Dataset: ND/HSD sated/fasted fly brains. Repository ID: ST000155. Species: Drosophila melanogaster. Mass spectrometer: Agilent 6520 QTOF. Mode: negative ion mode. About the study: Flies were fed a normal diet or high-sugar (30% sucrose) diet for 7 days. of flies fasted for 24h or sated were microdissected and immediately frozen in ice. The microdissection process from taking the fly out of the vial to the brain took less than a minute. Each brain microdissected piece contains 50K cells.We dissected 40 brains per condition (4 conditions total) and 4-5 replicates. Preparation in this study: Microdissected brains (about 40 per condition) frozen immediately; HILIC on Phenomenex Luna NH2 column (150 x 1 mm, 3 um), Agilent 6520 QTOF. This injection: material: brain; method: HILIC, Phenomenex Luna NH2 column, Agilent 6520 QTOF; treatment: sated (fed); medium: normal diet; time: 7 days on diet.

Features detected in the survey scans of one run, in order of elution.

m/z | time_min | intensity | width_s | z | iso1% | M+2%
435.316 | 4.48 | 1.3e3 | 19 | - | - | -
366.345 | 4.48 | 1.2e3 | 25 | - | - | -
307.084 | 4.48 | 1.2e3 | 43 | - | - | -
239.075 | 4.48 | 9.3e2 | 61 | - | - | -
241.072 | 4.48 | 7.7e2 | 17 | - | - | -
213.090 | 4.48 | 7.6e2 | 15 | - | - | -
95.014 | 4.50 | 2.1e3 | 68 | - | - | -
717.525 | 4.50 | 1.7e3 | 30 | 1 | 49 | -
321.202 | 4.50 | 1.2e3 | 6 | - | - | -
314.161 | 4.50 | 1.0e3 | 12 | - | - | -
556.160 | 4.50 | 9.8e2 | 31 | - | - | -
409.373 | 4.50 | 8.7e2 | 11 | 1 | 42 | -
179.177 | 4.52 | 1.2e3 | 19 | - | - | -
361.007 | 4.53 | 2.1e3 | 52 | 1 | 30 | -
149.045 | 4.53 | 2.1e3 | 32 | - | - | -
463.095 | 4.53 | 1.2e3 | 27 | - | - | -
653.286 | 4.53 | 1.2e3 | 10 | 1 | 57 | -
304.052 | 4.53 | 1.1e3 | 43 | - | - | -
744.549 | 4.55 | 2.5e3 | 33 | - | - | -
214.050 | 4.55 | 7.8e2 | 9 | - | - | -
399.113 | 4.57 | 2.0e3 | 54 | - | - | -
548.172 | 4.58 | 2.6e3 | 53 | - | - | -
342.111 | 4.58 | 2.6e3 | 7 | - | - | -
215.165 | 4.58 | 1.2e3 | 29 | - | - | -
321.207 | 4.58 | 1.0e3 | 7 | - | - | -
689.555 | 4.58 | 8.0e2 | 12 | - | - | -
363.264 | 4.58 | 7.9e2 | 15 | - | - | -
213.093 | 4.58 | 7.5e2 | 8 | - | - | -
308.132 | 4.58 | 7.3e2 | 10 | - | - | -
107.035 | 4.60 | 1.4e3 | 29 | - | - | -
455.236 | 4.60 | 1.3e3 | 18 | - | - | -
343.161 | 4.60 | 8.6e2 | 6 | - | - | -
129.090 | 4.60 | 7.9e2 | 23 | - | - | -
397.334 | 4.62 | 1.2e3 | 20 | - | - | -
237.115 | 4.62 | 8.4e2 | 9 | - | - | -
371.262 | 4.62 | 8.3e2 | 17 | - | - | -
631.476 | 4.62 | 7.3e2 | 15 | - | - | -
120.038 | 4.63 | 1.2e3 | 53 | - | - | -
337.311 | 4.65 | 2.2e3 | 20 | 1 | 30 | -
323.178 | 4.65 | 1.4e3 | 9 | - | - | -
381.362 | 4.65 | 1.1e3 | 12 | - | - | -
307.082 | 4.65 | 8.8e2 | 15 | - | - | -
291.201 | 4.65 | 8.0e2 | 16 | - | - | -
435.310 | 4.65 | 7.2e2 | 13 | - | - | -
198.075 | 4.67 | 2.8e3 | 42 | - | - | -
473.208 | 4.67 | 1.8e3 | 10 | - | - | -
359.125 | 4.67 | 1.5e3 | 13 | - | - | -
114.028 | 4.67 | 1.3e3 | 24 | - | - | -
471.081 | 4.67 | 8.8e2 | 29 | - | - | -
87.010 | 4.67 | 7.4e2 | 14 | - | - | -
284.167 | 4.68 | 1.4e3 | 12 | - | - | -
188.045 | 4.68 | 1.2e3 | 47 | - | - | -
304.055 | 4.68 | 1.0e3 | 18 | - | - | -
256.237 | 4.68 | 8.2e2 | 5 | - | - | -
285.037 | 4.68 | 8.0e2 | 18 | - | - | -
214.048 | 4.68 | 7.4e2 | 16 | - | - | -
639.271 | 4.70 | 9.7e2 | 11 | - | - | -
689.549 | 4.70 | 7.9e2 | 18 | - | - | -
240.065 | 4.72 | 1.7e3 | 29 | - | - | -
491.357 | 4.72 | 1.2e3 | 18 | - | - | -
247.059 | 4.72 | 9.8e2 | 11 | - | - | -
323.172 | 4.73 | 1.6e3 | 14 | - | - | -
341.265 | 4.73 | 9.2e2 | 9 | - | - | -
356.174 | 4.75 | 1.2e3 | 46 | - | - | -
314.121 | 4.77 | 9.1e2 | 14 | - | - | -
639.266 | 4.77 | 9.0e2 | 20 | - | - | -
280.263 | 4.78 | 1.4e3 | 22 | - | - | -
369.301 | 4.78 | 1.1e3 | 18 | - | - | -
177.040 | 4.78 | 8.3e2 | 37 | - | - | -
463.089 | 4.78 | 7.6e2 | 13 | - | - | -
226.074 | 4.80 | 1.1e3 | 8 | - | - | -
131.194 | 4.80 | 7.8e2 | 50 | - | - | -
371.267 | 4.82 | 8.2e2 | 22 | - | - | -
225.092 | 4.82 | 7.4e2 | 10 | - | - | -
228.064 | 4.83 | 1.6e3 | 38 | - | - | -
185.066 | 4.83 | 9.8e2 | 27 | - | - | -
1034.991 | 4.83 | 8.7e2 | 69 | - | - | -
309.161 | 4.85 | 1.3e3 | 15 | - | - | -
208.070 | 4.85 | 1.2e3 | 58 | - | - | -
107.037 | 4.85 | 9.4e2 | 15 | - | - | -
353.334 | 4.85 | 7.5e2 | 8 | - | - | -
529.158 | 4.88 | 1.7e3 | 48 | - | - | -
266.153 | 4.88 | 1.0e3 | 4 | - | - | -
618.287 | 4.88 | 8.4e2 | 29 | - | - | -
386.267 | 4.88 | 7.7e2 | 9 | - | - | -
384.257 | 4.90 | 9.8e2 | 19 | - | - | -
148.992 | 4.92 | 8.0e2 | 12 | - | - | -
307.264 | 4.95 | 1.8e3 | 20 | - | - | -
691.975 | 4.95 | 9.9e2 | 60 | - | - | -
284.168 | 4.97 | 8.9e2 | 9 | - | - | -
170.080 | 4.98 | 2.5e3 | 50 | - | - | -
436.337 | 4.98 | 1.3e3 | 21 | 1 | 31 | -
209.082 | 4.98 | 1.2e3 | 24 | - | - | -
486.291 | 4.98 | 8.2e2 | 16 | - | - | -
226.074 | 4.98 | 8.0e2 | 9 | - | - | -
296.267 | 4.98 | 7.9e2 | 9 | - | - | -
381.245 | 5.00 | 1.3e3 | 22 | - | - | -
286.273 | 5.00 | 1.1e3 | 24 | - | - | -
363.252 | 5.00 | 9.7e2 | 8 | - | - | -
358.242 | 5.03 | 1.4e3 | 27 | - | - | -
